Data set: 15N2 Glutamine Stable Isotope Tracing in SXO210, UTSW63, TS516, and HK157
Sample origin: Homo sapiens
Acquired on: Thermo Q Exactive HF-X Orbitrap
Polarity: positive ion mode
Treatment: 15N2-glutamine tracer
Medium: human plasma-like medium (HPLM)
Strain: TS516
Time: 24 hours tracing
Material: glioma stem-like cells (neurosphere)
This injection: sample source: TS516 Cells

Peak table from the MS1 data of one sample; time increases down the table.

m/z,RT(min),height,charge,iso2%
224.842,1.08,4.8e5,-,-
716.431,1.10,5.2e5,2,-
542.335,1.10,5.0e5,3,-
673.623,1.10,4.8e5,-,-
546.398,1.10,4.3e5,-,-
502.372,1.10,3.6e5,-,-
620.791,1.10,3.6e5,-,-
357.235,1.10,3.0e5,-,-
603.181,1.10,3.0e5,-,-
556.853,1.10,2.8e5,-,-
243.182,1.10,2.8e5,-,-
149.096,1.10,2.3e5,-,-
731.574,1.10,1.8e5,-,-
650.394,1.12,5.1e5,-,-
379.248,1.12,4.3e5,-,-
672.407,1.12,4.2e5,2,-
691.233,1.12,3.7e5,-,-
699.838,1.12,3.5e5,-,-
760.459,1.12,3.1e5,-,-
810.554,1.12,3.1e5,-,-
401.261,1.12,2.9e5,-,-
557.009,1.12,2.9e5,3,-
527.993,1.12,2.7e5,-,-
840.645,1.12,2.2e5,-,-
706.592,1.13,5.5e5,-,-
593.542,1.13,4.9e5,-,-
623.060,1.13,4.5e5,-,-
608.217,1.13,4.1e5,-,-
630.230,1.13,3.7e5,-,-
622.893,1.13,3.5e5,-,-
656.212,1.13,3.4e5,-,-
421.258,1.13,3.2e5,-,-
502.346,1.13,3.2e5,-,-
564.191,1.13,3.1e5,-,-
586.203,1.13,3.1e5,-,-
646.805,1.13,3.0e5,-,-
664.617,1.13,2.8e5,-,-
664.817,1.13,2.5e5,-,-
647.207,1.13,2.5e5,-,-
648.377,1.13,2.4e5,-,-
682.429,1.13,2.4e5,-,-
328.320,1.13,2.3e5,-,-
584.354,1.13,2.1e5,-,-
630.061,1.13,2.1e5,-,-
354.335,1.13,1.6e5,-,-
183.077,1.15,5.2e5,-,-
701.557,1.15,4.6e5,-,-
450.356,1.15,3.2e5,-,-
655.812,1.15,3.1e5,-,-
606.367,1.15,3.1e5,-,-
656.013,1.15,3.0e5,-,-
738.445,1.15,2.9e5,-,-
564.025,1.15,2.5e5,-,-
374.361,1.15,1.9e5,-,-
358.367,1.17,5.5e5,-,-
456.403,1.17,3.9e5,-,-
571.529,1.17,3.5e5,-,-
694.921,1.17,3.2e5,-,-
620.392,1.17,3.1e5,-,-
615.890,1.17,3.1e5,-,-
682.228,1.17,2.9e5,-,-
650.895,1.17,2.7e5,-,-
735.259,1.17,2.1e5,-,-
540.328,1.17,2.0e5,-,-
815.691,1.17,2.0e5,-,-
665.018,1.17,1.8e5,-,-
874.783,1.17,1.7e5,-,-
637.902,1.19,2.4e5,-,-
659.916,1.19,2.3e5,-,-
550.627,1.19,2.0e5,-,-
593.709,1.21,5.4e5,-,-
611.986,1.21,2.8e5,-,-
647.007,1.21,2.6e5,-,-
630.398,1.21,2.4e5,-,-
400.250,1.21,1.9e5,-,-
224.840,1.23,3.8e5,-,-
242.247,1.23,3.5e5,-,-
118.065,1.23,2.4e5,-,-
332.278,1.23,2.2e5,-,-
453.375,1.23,2.1e5,-,-
288.288,1.23,1.9e5,-,-
606.869,1.23,1.4e5,-,-
300.859,1.23,1.3e5,-,-
638.001,1.25,3.9e5,-,-
726.452,1.25,2.5e5,-,-
246.151,1.25,2.5e5,-,-
849.771,1.25,2.5e5,-,-
673.220,1.25,2.4e5,-,-
702.561,1.25,2.1e5,-,-
398.398,1.25,1.9e5,-,-
875.787,1.25,1.8e5,-,-
560.326,1.25,1.8e5,-,-
756.588,1.25,1.7e5,-,-
549.516,1.25,1.7e5,-,-
256.262,1.25,1.6e5,-,-
699.636,1.25,1.6e5,-,-
414.356,1.25,1.2e5,-,-
455.390,1.27,3.8e5,-,-
155.106,1.27,2.8e5,-,-
637.567,1.27,2.4e5,-,-
370.367,1.27,2.4e5,-,-
342.335,1.27,1.9e5,-,-
521.334,1.27,1.7e5,-,-
459.278,1.27,1.6e5,-,-
586.695,1.27,1.5e5,-,-
325.247,1.29,2.7e5,-,-
601.380,1.29,2.2e5,-,-
579.200,1.29,2.0e5,-,-
516.299,1.29,1.8e5,-,-
357.354,1.29,1.7e5,-,-
571.863,1.29,1.3e5,-,-
426.520,1.29,1.2e5,-,-
518.315,1.29,1.0e5,-,-
95.085,1.30,5.6e5,-,-
158.117,1.30,3.4e5,-,-
136.086,1.30,2.0e5,-,-
571.686,1.30,1.6e5,-,-
470.383,1.30,1.3e5,-,-
426.193,1.30,1.2e5,-,-
425.344,1.32,5.6e5,-,-
231.250,1.32,2.6e5,-,-
415.252,1.32,2.5e5,-,-
604.352,1.32,2.3e5,-,-
637.400,1.32,1.8e5,-,-
525.373,1.32,1.7e5,-,-
367.283,1.32,1.6e5,-,-
258.169,1.32,1.5e5,-,-
313.143,1.32,1.3e5,-,-
402.347,1.34,4.9e5,-,-
371.226,1.34,4.5e5,-,-
124.086,1.34,3.7e5,-,-
482.234,1.34,3.3e5,-,-
362.368,1.34,2.7e5,-,-
422.325,1.34,1.9e5,-,-
123.080,1.34,1.6e5,-,-
812.538,1.36,1.2e5,-,-
311.232,1.36,1.1e5,-,-
224.840,1.40,3.5e5,-,-
86.060,1.40,1.1e5,-,-
198.127,1.42,4.6e5,-,-
156.138,1.42,4.6e5,-,-
116.070,1.42,3.0e5,-,-
629.397,1.42,1.5e5,-,-
340.357,1.42,1.3e5,-,-
105.069,1.42,8.9e4,-,-
186.112,1.44,5.3e5,-,-
318.299,1.44,3.1e5,-,-
328.384,1.44,1.9e5,-,-
321.130,1.44,1.7e5,-,-
693.560,1.44,1.5e5,-,-
386.325,1.44,1.4e5,-,-
100.075,1.46,5.0e5,-,-
332.318,1.46,3.5e5,-,-
332.217,1.46,2.6e5,-,-
332.308,1.46,2.2e5,-,-
332.346,1.46,2.2e5,-,-
876.798,1.46,2.1e5,-,-
159.112,1.46,1.7e5,-,-
332.297,1.46,1.2e5,-,-
840.571,1.46,1.1e5,-,-
365.156,1.46,1.1e5,-,-
550.627,1.46,8.5e4,-,-
312.361,1.48,5.1e5,-,-
288.252,1.48,4.9e5,-,-
97.076,1.48,1.2e5,-,-
104.107,1.48,1.1e5,-,-
88.050,1.48,1.0e5,-,-
396.309,1.49,3.7e5,1,-
812.615,1.49,3.6e5,-,-
340.392,1.49,2.8e5,-,-
366.291,1.49,2.7e5,-,-
304.247,1.49,2.4e5,-,-
630.227,1.49,1.6e5,-,-
83.081,1.49,1.6e5,-,-
268.299,1.49,1.3e5,-,-
428.310,1.49,1.2e5,-,-
524.370,1.51,4.3e5,-,-
478.320,1.51,4.2e5,-,-
277.104,1.51,2.7e5,-,-
741.526,1.51,1.8e5,-,-
599.500,1.51,1.5e5,-,-
341.304,1.51,1.2e5,-,-
268.262,1.53,5.2e5,1,-
497.341,1.53,4.8e5,-,-
275.276,1.53,4.4e5,-,-
443.231,1.53,4.0e5,-,-
113.107,1.53,2.3e5,-,-
261.130,1.53,2.3e5,-,-
664.619,1.53,1.3e5,-,-
170.117,1.53,8.3e4,-,-
259.074,1.55,1.8e5,-,-
313.365,1.55,1.4e5,-,-
334.294,1.55,1.2e5,-,-
85.076,1.55,9.0e4,-,-
304.285,1.57,2.6e5,-,-
160.075,1.57,1.7e5,-,-
722.506,1.57,1.2e5,-,-
233.078,1.59,2.3e5,-,-
329.315,1.59,2.0e5,-,-
117.102,1.59,1.6e5,-,-
